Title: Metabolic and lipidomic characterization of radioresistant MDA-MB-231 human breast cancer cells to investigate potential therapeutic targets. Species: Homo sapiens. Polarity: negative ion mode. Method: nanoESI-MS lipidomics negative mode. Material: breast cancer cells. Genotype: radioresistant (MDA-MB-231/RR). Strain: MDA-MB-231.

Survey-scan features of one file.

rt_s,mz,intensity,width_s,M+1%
45,774.6,3.5e3,8,-
45,540.1,3.5e3,13,-
45,818.8,3.4e3,1,-
45,508.4,2.9e3,3,-
46,718.6,6.7e3,5,-
46,595.3,5.9e3,9,-
46,806.3,3.6e3,2,-
46,556.1,2.7e3,2,-
46,1030.6,2.7e3,12,74
46,592.3,5.1e3,7,60
46,806.5,4.6e3,11,-
46,642.2,3.2e3,2,62
46,1014.5,3.2e3,4,-
46,837.8,3.0e3,2,-
46,626.1,3.0e3,8,-
46,634.0,2.9e3,11,-
46,810.2,4.7e3,10,-
46,750.6,4.1e3,4,-
46,783.6,3.5e3,9,-
46,745.6,3.4e3,4,-
46,745.6,3.1e3,5,-
46,1087.7,3.0e3,31,-
46,635.0,2.9e3,5,-
46,720.6,2.9e3,8,-
46,1068.6,2.8e3,3,-
46,845.6,2.6e3,3,-
46,783.2,2.5e3,2,-
46,559.2,6.6e3,4,-
46,567.0,5.1e3,6,-
46,861.6,3.4e3,5,-
46,773.5,3.1e3,7,-
46,1084.3,2.8e3,4,-
46,639.8,2.6e3,7,-
46,777.5,2.6e3,6,-
46,557.0,5.3e3,4,-
46,590.1,4.4e3,3,-
46,588.9,3.7e3,9,-
46,719.8,3.4e3,1,-
46,511.5,3.0e3,1,-
46,1063.5,3.0e3,10,-
46,569.2,2.9e3,4,-
46,507.1,2.8e3,5,-
46,509.6,2.7e3,2,-
46,805.6,4.4e3,9,-
46,580.4,4.3e3,4,-
46,762.3,3.8e3,10,-
46,1067.3,3.6e3,3,-
46,630.2,3.5e3,7,-
46,641.8,2.8e3,1,-
46,617.6,2.7e3,4,-
46,1090.4,2.7e3,3,-
46,785.3,5.7e3,2,-
46,538.1,5.2e3,6,-
46,719.6,5.1e3,6,-
46,551.2,4.3e3,11,-
46,791.6,4.0e3,2,66
46,615.3,3.9e3,5,-
46,635.4,2.8e3,2,-
47,761.2,6.2e3,8,-
47,511.1,4.4e3,6,-
47,722.6,3.9e3,2,-
47,766.5,3.6e3,2,64
47,774.6,3.6e3,4,-
47,510.1,3.1e3,5,-
47,836.8,2.6e3,2,-
47,759.7,6.2e3,2,-
47,807.0,5.9e3,9,-
47,596.2,5.5e3,7,-
47,534.5,5.1e3,3,-
47,819.5,4.8e3,4,-
47,597.1,3.5e3,3,-
47,834.7,3.5e3,2,-
47,883.6,3.2e3,5,-
47,865.6,2.9e3,8,-
47,1061.9,2.7e3,6,-
47,1014.6,2.6e3,4,-
47,577.7,4.4e3,4,-
47,1094.1,2.7e3,1,-
47,863.6,5.1e3,6,64
47,721.6,3.6e3,9,-
47,1041.6,3.4e3,13,-
47,637.2,2.9e3,10,-
47,1012.6,2.9e3,6,87
47,624.1,2.7e3,7,-
47,811.0,2.7e3,1,-
47,1056.8,2.6e3,3,64
47,838.5,2.5e3,4,-
47,589.1,4.1e3,7,-
47,1066.5,3.7e3,18,-
47,600.3,3.2e3,1,-
47,749.6,3.1e3,3,-
47,642.3,2.6e3,2,-
47,639.2,2.6e3,5,-
47,1066.9,4.2e3,2,-
47,626.3,3.5e3,4,-
47,589.3,3.3e3,3,-
47,568.2,5.6e3,8,-
47,593.3,3.5e3,5,-
47,790.0,3.5e3,3,-
47,791.4,2.8e3,8,-
47,511.0,4.5e3,1,-
47,508.8,4.4e3,6,-
47,775.5,3.9e3,7,-
47,606.0,3.8e3,4,-
47,1040.4,3.6e3,11,-
47,762.4,3.2e3,11,-
47,716.6,3.1e3,7,-
47,549.5,2.7e3,7,-
47,1013.9,2.7e3,2,-
47,628.2,2.6e3,10,-
48,718.6,6.1e3,4,73
48,578.1,5.8e3,9,-
48,580.3,5.2e3,10,-
48,600.2,3.9e3,9,-
48,757.7,3.9e3,1,-
48,576.2,3.6e3,7,-
48,1069.1,3.4e3,4,-
48,549.3,2.8e3,4,-
48,911.6,2.8e3,5,-
48,886.6,6.6e3,6,-
48,748.7,5.8e3,2,-
48,606.7,5.4e3,4,-
48,776.6,3.7e3,13,-
48,540.2,3.5e3,14,-
48,818.5,5.3e3,4,-
48,836.5,3.7e3,13,-
48,744.7,3.3e3,9,-
48,556.2,2.7e3,5,-
48,595.2,5.4e3,9,-
48,509.1,5.2e3,7,-
48,596.6,4.6e3,1,-
48,888.7,4.1e3,5,59
48,579.0,3.3e3,5,-
48,840.5,2.6e3,3,-
48,607.1,6.7e3,10,-
48,538.7,5.5e3,6,-
48,789.1,5.3e3,3,-
48,749.6,3.5e3,3,-
48,605.0,2.7e3,7,-
48,658.9,2.7e3,2,-
48,776.7,5.2e3,6,-
48,763.4,2.7e3,3,-
48,551.8,2.7e3,4,-
48,560.7,6.2e3,3,-
48,556.9,4.2e3,1,-
48,551.1,3.7e3,1,-
48,1088.5,3.5e3,8,-
48,635.3,2.7e3,1,-
48,1043.3,2.6e3,1,-
48,836.1,2.6e3,1,-
48,582.6,6.8e3,10,-
48,613.0,5.6e3,9,-
48,722.6,4.1e3,3,-
48,1068.0,3.9e3,22,-
48,774.4,3.9e3,4,-
48,1066.1,3.7e3,19,-
48,751.6,2.9e3,2,-
48,766.8,2.8e3,1,-
48,746.9,2.7e3,3,-
48,1060.6,2.7e3,5,-
48,884.6,2.6e3,6,-
48,616.8,2.5e3,1,-
49,557.0,5.6e3,8,-
49,835.6,5.6e3,10,-
49,1065.4,2.8e3,4,-
49,783.9,4.7e3,2,-
49,511.0,4.6e3,16,-
49,551.1,3.8e3,15,-
49,1040.7,3.6e3,3,-
49,1089.9,2.7e3,1,75
49,539.2,6.0e3,6,-
49,808.6,5.9e3,4,-
49,578.8,3.9e3,6,-
49,804.6,3.3e3,7,-
49,693.5,2.8e3,6,-
49,553.2,2.7e3,4,-
49,598.7,2.6e3,3,-
49,1059.7,2.6e3,6,-
49,719.8,4.1e3,1,-
49,510.4,3.2e3,7,-
49,746.5,3.1e3,9,-
49,1043.9,2.6e3,5,-
49,611.1,6.9e3,6,-
49,761.4,6.3e3,6,-
49,614.4,4.1e3,5,-
49,1040.3,3.6e3,7,-
49,507.1,3.1e3,5,-
49,576.9,2.8e3,3,-
49,745.6,2.7e3,6,-
49,561.8,6.1e3,2,-
49,567.2,5.5e3,7,-
49,560.1,4.4e3,10,-
49,581.1,4.0e3,14,-
49,589.6,2.8e3,2,-
49,1042.7,2.9e3,7,-
49,1030.4,2.8e3,6,-
49,816.4,2.7e3,10,78
49,748.0,6.0e3,1,-
49,863.7,5.6e3,5,56
49,556.7,5.5e3,2,-
